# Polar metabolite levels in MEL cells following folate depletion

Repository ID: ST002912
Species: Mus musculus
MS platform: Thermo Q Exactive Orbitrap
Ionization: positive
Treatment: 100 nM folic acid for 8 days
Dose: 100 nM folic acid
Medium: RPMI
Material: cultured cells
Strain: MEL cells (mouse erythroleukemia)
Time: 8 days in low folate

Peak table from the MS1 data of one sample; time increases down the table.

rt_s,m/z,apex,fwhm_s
133,348.238,1.6e5,5
133,717.560,1.5e5,13
133,184.133,1.5e5,7
133,259.165,1.5e5,3
133,857.586,1.5e5,9
133,373.243,1.3e5,4
133,136.076,1.3e5,6
133,349.215,1.3e5,3
133,166.097,1.3e5,15
133,83.067,1.2e5,12
133,474.226,1.2e5,4
133,260.149,1.1e5,4
133,290.160,1.1e5,4
133,264.181,1.0e5,6
133,278.160,9.4e4,4
133,312.201,9.3e4,4
133,358.208,1.7e5,5
135,128.107,4.7e5,288
135,815.691,3.3e5,58
135,87.092,2.9e5,65
135,730.572,2.7e5,23
135,760.511,2.3e5,7
135,186.112,2.1e5,10
135,812.542,2.0e5,12
135,126.103,1.9e5,32
135,369.351,1.7e5,13
135,227.175,1.7e5,29
135,700.526,1.6e5,13
135,740.556,1.6e5,7
135,727.545,1.5e5,16
135,450.226,1.5e5,6
135,675.542,1.5e5,15
135,729.590,1.3e5,16
135,328.223,1.1e5,6
135,326.378,8.6e4,4
135,370.355,8.6e4,3
136,842.660,1.9e5,26
136,787.664,1.8e5,39
136,254.160,1.5e5,13
136,887.562,1.5e5,15
136,906.602,1.5e5,18
136,389.239,8.5e4,4
136,434.195,7.2e4,6
136,265.097,6.7e4,9
138,760.655,2.2e5,26
138,75.100,1.7e5,66
138,800.673,1.5e5,12
138,776.606,1.3e5,16
138,83.060,1.3e5,19
139,194.085,4.6e5,74
139,133.086,9.9e4,10
139,318.156,6.7e4,4
140,177.112,2.8e5,16
140,786.658,2.0e5,20
140,286.117,1.7e5,99
140,125.107,1.5e5,37
140,246.206,1.3e5,15
140,288.112,7.3e4,22
140,318.300,6.6e4,34
140,308.043,5.7e4,6
142,822.635,1.1e5,9
142,245.222,1.0e5,20
142,314.148,8.2e4,7
142,279.076,5.9e4,6
143,576.410,1.4e5,230
143,197.127,1.3e5,12
143,183.149,1.2e5,66
143,298.346,1.1e5,34
143,186.149,1.0e5,13
143,261.036,1.0e5,10
143,84.396,7.4e4,12
145,215.978,2.9e5,12
145,182.092,1.2e5,9
145,680.479,1.2e5,165
145,281.179,1.1e5,12
145,707.575,8.2e4,6
145,370.222,6.3e4,4
145,275.232,6.1e4,4
145,266.159,6.0e4,4
145,272.138,5.4e4,4
146,301.118,2.1e5,18
146,334.338,1.8e5,31
146,620.436,1.2e5,15
146,183.092,1.2e5,12
146,752.518,1.1e5,25
146,167.081,1.0e5,12
146,184.074,9.8e4,15
146,172.072,9.1e4,6
146,289.273,6.2e4,4
146,279.093,6.2e4,4
146,306.300,6.1e4,4
148,112.087,4.4e5,9
148,160.076,3.2e5,13
148,346.310,1.3e5,28
148,207.124,1.1e5,12
148,232.154,1.1e5,7
148,836.542,1.0e5,7
148,292.175,8.6e4,4
148,290.207,8.1e4,4
148,629.549,7.8e4,6
